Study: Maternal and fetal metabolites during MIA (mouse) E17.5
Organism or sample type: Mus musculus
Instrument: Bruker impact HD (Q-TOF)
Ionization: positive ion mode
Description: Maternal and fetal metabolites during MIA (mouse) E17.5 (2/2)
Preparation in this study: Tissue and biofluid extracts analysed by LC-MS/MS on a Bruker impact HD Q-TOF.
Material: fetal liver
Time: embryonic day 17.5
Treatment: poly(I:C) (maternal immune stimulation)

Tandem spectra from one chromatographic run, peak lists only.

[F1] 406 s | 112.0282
75.011 10
83.048 7
84.016 27
88.005 6
89.952 10
90.016 10
90.944 4
93.021 47
98.007 20
98.973 4
99.020 11
102.022 4
106.014 5
112.029 100

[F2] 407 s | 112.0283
79.017 5
84.013 5
88.022 5
89.001 5
90.947 4
93.020 13
97.023 5
98.007 4
99.019 12
100.030 2
112.028 100

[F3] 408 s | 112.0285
75.010 4
79.017 4
83.997 5
84.014 4
88.016 6
89.025 6
90.017 6
93.021 39
98.006 4
99.022 18
101.061 5
102.023 6
109.013 7
112.029 100

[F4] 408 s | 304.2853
88.076 8
115.042 15
135.082 8
150.934 10
163.136 7
182.998 8
188.995 10
204.973 13
238.998 12
248.008 10
249.017 9
250.948 10
256.262 20
257.008 7
264.083 8
289.135 8
290.284 7
304.283 100

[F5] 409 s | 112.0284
75.005 9
81.011 10
88.023 16
90.012 10
90.946 9
93.020 34
97.025 3
99.018 7
99.912 3
100.987 7
102.026 7
106.012 4
106.027 12
112.027 100

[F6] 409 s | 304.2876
122.082 9
133.059 11
149.016 11
184.074 8
194.005 10
204.092 6
224.248 9
226.916 7
239.042 6
240.923 6
256.258 6
257.220 8
261.050 7
264.980 7
280.954 7
285.220 7
286.183 9
304.286 100

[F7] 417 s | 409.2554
100.082 9
157.120 17
178.895 11
207.036 11
212.980 8
246.976 9
258.243 15
276.139 9
279.950 9
279.986 10
290.915 9
334.064 17
334.983 14
335.851 13
336.892 9
351.170 9
391.265 12
409.254 100

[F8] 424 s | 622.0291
227.926 3
232.914 3
243.942 4
245.938 3
247.930 4
267.947 3
270.944 2
287.950 2
331.958 4
393.974 4
415.983 3
457.991 2
477.981 3
540.006 5
541.015 3
558.014 3
620.363 3
622.030 100

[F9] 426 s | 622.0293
130.173 3
209.044 4
229.925 3
285.951 4
287.953 4
313.958 3
329.959 5
331.950 9
337.102 3
351.957 3
359.250 4
413.971 6
417.211 4
433.958 3
478.973 3
540.009 13
558.018 4
622.028 100

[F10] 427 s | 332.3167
88.074 5
102.090 5
109.101 7
143.001 4
149.059 7
164.945 8
187.822 6
219.090 4
227.259 4
233.035 4
238.062 8
252.916 4
270.278 48
298.073 6
313.129 10
319.020 5
330.299 6
332.314 100

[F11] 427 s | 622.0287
142.940 3
149.023 2
245.937 2
285.956 2
287.952 3
288.930 4
289.948 8
331.951 3
351.966 2
352.963 2
393.974 5
415.976 3
475.995 3
506.984 2
540.000 5
558.039 2
618.273 2
622.029 100

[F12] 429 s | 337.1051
151.007 5
161.130 8
177.125 6
191.184 5
219.134 6
226.958 5
228.111 5
245.193 10
256.993 6
264.914 7
281.024 7
282.949 5
306.678 5
313.127 6
315.006 5
335.038 7
335.225 10
337.105 100

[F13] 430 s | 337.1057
80.947 7
97.099 7
106.075 7
131.001 10
151.008 7
175.151 8
228.912 7
240.000 13
242.155 7
245.193 12
249.012 7
258.014 7
280.094 8
298.071 8
300.971 17
313.028 7
335.217 11
337.107 100

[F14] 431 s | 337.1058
99.084 8
100.039 16
105.916 6
184.071 5
199.111 10
206.199 7
217.042 8
239.046 5
243.049 8
245.192 5
246.012 11
265.021 5
277.987 5
291.226 5
319.034 8
335.221 18
335.327 5
337.104 100

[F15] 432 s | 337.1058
85.021 6
97.030 7
192.115 5
229.029 4
229.200 6
243.104 4
245.184 5
262.985 5
266.090 6
277.183 7
281.018 4
294.111 6
311.146 5
322.257 7
330.193 6
335.158 4
335.226 12
337.107 100

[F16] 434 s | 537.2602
119.086 81
120.089 9
123.056 100
124.057 6
129.053 10
135.083 24
189.067 4
281.140 19
295.108 6
415.165 8
415.210 64
416.217 24
417.218 6
453.156 4

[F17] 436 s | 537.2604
119.085 100
120.086 8
123.056 96
124.058 7
135.081 25
281.136 11
415.212 89
416.215 22
417.216 5

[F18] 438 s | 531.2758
118.086 11
119.086 100
120.090 9
133.064 13
263.129 12
307.117 5
397.202 8
437.193 12
531.278 23

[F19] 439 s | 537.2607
119.086 94
120.088 11
123.055 100
124.057 6
129.060 6
135.080 26
281.142 13
415.158 7
415.212 86
416.218 19

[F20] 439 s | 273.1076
119.084 27
126.028 15
131.002 22
135.080 34
139.032 34
148.040 59
149.014 19
163.051 12
167.025 12
169.050 14
178.059 13
200.047 13
206.036 14
206.071 100
236.089 28
245.093 22
254.098 39
273.106 69

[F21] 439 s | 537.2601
119.085 99
120.089 6
123.054 100
124.058 8
133.066 5
135.080 26
184.072 6
281.140 13
415.212 72
416.218 19
537.257 4

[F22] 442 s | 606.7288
136.922 20
145.035 15
182.034 24
184.077 43
345.068 16
348.781 18
386.033 16
439.986 18
503.186 24
504.193 36
513.178 16
516.704 19
521.188 39
525.707 53
526.211 28
526.351 17
597.726 54
606.732 100

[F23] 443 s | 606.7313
120.091 16
127.039 20
184.084 21
228.984 20
298.049 21
399.085 16
503.190 57
504.199 16
516.151 18
521.210 16
530.305 18
556.918 19
571.066 16
584.769 19
589.248 19
597.762 18
598.232 23
606.732 100

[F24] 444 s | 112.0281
84.004 7
88.001 3
88.025 9
88.950 4
90.014 17
93.021 9
97.028 7
99.020 5
100.028 6
103.020 8
106.015 8
106.964 6
107.013 5
108.956 8
109.034 8
112.029 100

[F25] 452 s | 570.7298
97.028 11
145.051 12
170.083 18
184.072 17
188.093 17
311.266 21
313.276 37
423.093 12
449.204 21
467.196 13
480.711 11
481.202 12
489.709 50
490.208 26
537.717 13
561.732 23
562.219 23
570.728 100

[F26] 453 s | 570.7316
86.097 9
179.050 15
184.073 19
239.997 10
282.005 9
311.259 21
313.269 16
367.671 8
449.195 16
489.705 24
526.513 32
538.204 9
552.725 14
553.220 9
561.732 29
562.230 14
562.729 9
570.736 100

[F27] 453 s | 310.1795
85.030 7
107.080 5
149.014 13
161.031 10
183.178 7
190.843 10
195.138 6
206.035 11
217.017 10
229.035 7
236.983 6
248.879 8
256.939 7
277.218 7
285.885 9
291.890 7
302.228 5
310.180 100

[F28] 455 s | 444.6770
86.059 11
121.102 10
140.923 9
149.131 11
154.947 9
184.077 24
221.074 9
243.012 16
247.997 11
256.850 9
279.092 11
282.028 10
367.200 16
399.258 12
399.421 17
435.488 10
435.683 19
444.681 100

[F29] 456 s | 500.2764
145.083 13
163.029 17
173.026 14
184.075 20
186.081 17
241.072 16
258.977 15
291.064 15
324.195 14
398.143 13
457.249 22
458.714 15
482.265 29
483.280 14
491.746 16
494.233 14
498.194 18
500.277 100

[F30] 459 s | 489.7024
122.061 12
131.043 11
162.023 12
184.076 100
294.006 13
308.087 24
368.674 11
386.229 13
399.668 17
467.206 13
480.704 15
481.156 12
481.202 15
481.699 12
483.259 13
483.760 16
487.316 14
489.704 57

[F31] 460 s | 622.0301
91.061 3
170.085 4
185.066 4
243.939 3
289.942 4
290.927 5
311.948 3
329.958 3
361.274 10
362.271 5
363.282 4
455.981 3
457.982 6
475.997 5
539.569 4
540.004 6
558.012 3
622.029 100

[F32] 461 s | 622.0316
184.076 5
185.951 3
228.907 3
247.934 3
274.932 4
291.933 3
297.852 3
313.272 3
331.956 4
361.283 18
362.285 5
393.973 7
415.969 3
455.989 5
519.013 3
540.008 7
619.783 3
622.029 100

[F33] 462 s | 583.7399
104.107 21
127.038 11
184.073 16
339.291 10
341.298 10
451.495 10
475.217 28
492.981 12
493.704 13
494.214 11
502.713 26
503.212 22
565.729 13
566.230 11
574.700 17
575.739 15
580.288 11
583.741 100

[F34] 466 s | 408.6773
146.975 5
154.939 5
162.026 5
179.048 12
184.075 11
188.092 7
192.967 6
210.965 6
228.976 5
239.993 16
258.013 9
309.048 4
313.274 6
384.061 4
399.228 5
399.676 12
406.235 6
408.678 100

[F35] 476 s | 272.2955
118.923 5
140.998 3
145.048 4
154.943 6
177.145 3
182.919 3
190.973 3
192.961 3
205.050 3
210.973 3
235.139 3
249.153 5
254.280 4
254.299 4
255.226 3
255.277 3
256.259 3
272.296 100

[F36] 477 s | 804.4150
122.060 14
140.072 15
152.072 13
184.076 17
188.091 13
206.103 10
220.039 12
294.080 7
339.291 100
340.296 17
540.319 20
558.319 74
559.323 16
588.336 14
606.338 10
768.402 13
786.419 9
804.416 87

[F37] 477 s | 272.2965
132.006 4
136.932 18
152.185 5
172.953 14
185.033 3
190.966 3
199.967 3
208.972 3
210.971 10
213.008 4
215.078 5
219.059 5
228.981 11
230.980 3
250.984 5
262.104 5
263.756 5
272.297 100

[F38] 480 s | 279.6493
86.094 12
104.107 44
112.994 32
118.922 10
124.997 19
131.003 21
136.927 18
154.944 29
167.043 23
180.957 33
184.075 100
190.963 13
198.968 16
210.965 13
216.977 11
228.977 25
240.102 39
271.147 17

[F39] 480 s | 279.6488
81.069 22
95.087 51
104.107 59
112.988 22
136.931 29
140.963 29
149.012 24
150.036 26
154.937 27
155.100 22
166.058 31
184.079 100
198.899 24
198.967 39
216.982 54
228.979 22
253.155 27
254.993 31

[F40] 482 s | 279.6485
88.895 47
104.106 46
112.988 73
120.100 30
124.998 85
133.065 23
141.022 26
149.014 39
160.063 29
167.040 42
180.960 46
184.078 100
190.964 24
196.950 38
198.965 37
203.184 30
239.111 32
251.110 28

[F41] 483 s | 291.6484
104.106 46
118.074 31
118.928 34
136.930 57
139.034 37
151.096 35
172.957 48
184.076 100
190.963 31
197.105 35
213.954 42
217.983 28
228.979 72
246.036 30
253.111 42
258.044 45
262.102 30
275.150 30

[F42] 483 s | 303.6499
83.042 30
107.085 35
112.995 49
113.060 52
122.024 48
125.002 72
180.956 52
184.074 100
191.067 35
198.960 35
208.052 33
213.130 29
226.074 35
228.976 28
258.127 29
267.085 30
286.192 29
298.072 30

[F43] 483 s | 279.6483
81.068 42
126.004 37
136.932 30
144.981 38
154.941 32
162.947 30
167.027 50
167.046 37
180.958 47
184.071 100
198.968 74
207.001 38
221.017 42
237.031 32
237.080 33
243.137 32
244.027 30
267.029 38

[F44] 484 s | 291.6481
83.048 68
95.085 53
105.069 55
130.069 70
136.936 62
151.104 70
163.013 66
167.050 74
170.029 49
184.068 100
216.979 96
217.077 53
233.110 53
240.034 74
240.105 49
261.131 62
275.204 74
276.094 57

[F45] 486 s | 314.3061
86.095 8
124.999 10
149.059 16
154.945 11
184.075 63
195.040 7
228.980 9
240.104 70
276.693 8
277.155 31
277.219 8
295.194 12
296.253 13
296.297 93
297.172 7
297.282 9
298.167 12
314.304 100

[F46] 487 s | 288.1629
105.066 22
125.001 33
136.934 25
141.029 23
181.025 48
184.077 84
206.970 27
213.007 25
237.022 30
240.101 100
258.041 49
268.150 26
269.271 27
270.150 27
274.983 30
275.212 35
277.155 32
286.158 54

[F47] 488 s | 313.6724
125.002 22
139.037 17
149.058 25
160.032 14
184.078 54
230.126 19
239.045 20
239.236 14
240.102 73
241.043 16
246.983 17
268.157 13
277.162 15
285.960 16
286.179 13
296.295 44
297.308 18
313.672 100

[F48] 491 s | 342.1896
79.018 4
79.056 5
86.093 6
95.989 5
105.000 10
142.034 9
163.081 5
181.025 4
184.073 30
201.125 6
211.890 5
223.077 4
240.098 6
258.110 6
313.269 7
327.168 5
340.651 10
342.192 100

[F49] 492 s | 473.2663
140.066 12
179.044 10
184.069 31
190.963 14
195.001 15
220.987 10
228.983 12
248.068 12
313.277 31
415.218 28
433.233 100
434.238 20
442.745 22
443.238 25
449.194 21
451.752 10
467.215 17
473.263 46

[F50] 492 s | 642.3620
122.056 7
140.070 10
152.070 9
184.075 13
188.094 42
220.035 11
313.272 6
339.292 99
340.294 9
540.308 15
541.314 7
558.315 34
559.323 8
570.326 7
588.328 9
606.344 11
624.359 10
642.361 100

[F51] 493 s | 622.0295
168.045 3
184.075 14
220.949 4
263.085 3
287.944 5
339.296 4
351.957 4
391.995 4
393.964 5
454.289 5
494.711 3
540.005 10
549.126 3
558.006 4
619.286 4
619.376 4
619.809 4
622.030 100

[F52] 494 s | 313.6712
86.094 7
104.107 11
112.990 11
118.918 6
149.058 16
158.043 11
162.946 7
167.047 14
184.073 22
198.972 15
212.235 8
268.148 8
276.841 7
277.157 41
286.166 21
297.171 14
306.196 7
313.672 100

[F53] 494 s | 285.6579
109.099 69
131.010 38
149.031 38
163.015 44
171.121 32
180.961 32
184.065 46
184.076 38
195.074 32
210.968 53
216.981 30
222.226 32
228.980 32
231.015 36
246.993 77
255.001 53
276.831 100
277.148 82

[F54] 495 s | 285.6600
104.105 21
109.104 12
112.992 26
125.005 13
139.034 22
154.942 22
167.048 15
178.014 17
178.051 28
184.076 70
198.970 20
224.117 12
228.976 15
240.103 21
267.759 12
268.152 12
269.967 12
277.157 100

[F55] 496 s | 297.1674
118.923 24
137.132 24
184.074 100
188.921 27
199.947 23
222.009 24
228.989 22
256.024 51
258.003 25
258.040 34
272.956 25
273.011 30
275.868 24
276.142 39
277.154 79
286.156 71
293.156 36
294.151 90

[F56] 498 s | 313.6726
104.105 13
136.932 11
149.059 11
162.951 10
181.023 6
184.076 23
210.967 7
269.157 7
276.732 8
276.834 6
277.154 44
286.167 6
292.155 5
293.149 10
294.146 6
296.066 7
307.181 6
313.673 100

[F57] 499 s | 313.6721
104.107 26
105.111 11
112.991 11
149.016 14
149.060 33
184.074 15
198.969 10
210.928 10
236.098 14
239.243 10
240.100 15
253.100 10
273.011 12
277.159 48
286.162 21
297.169 16
312.168 13
313.673 100

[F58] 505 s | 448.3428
85.027 11
134.098 4
135.086 4
144.103 7
179.054 3
184.072 5
185.996 4
291.048 4
342.136 4
357.669 4
400.717 4
400.766 4
404.053 4
413.261 4
437.162 5
437.734 4
445.794 5
448.343 100

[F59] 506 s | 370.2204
85.101 7
123.081 8
142.033 11
156.049 9
166.066 7
184.049 7
184.074 100
185.076 10
211.975 4
231.177 5
239.236 4
300.085 5
308.298 5
313.275 8
326.680 10
339.307 5
351.163 6
370.223 88

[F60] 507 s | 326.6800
95.014 12
104.104 29
136.930 16
154.939 18
158.044 12
184.075 36
185.079 21
191.006 12
198.967 13
210.971 25
228.976 16
240.100 29
272.145 15
280.887 19
281.166 16
290.164 100
291.180 12
326.679 95
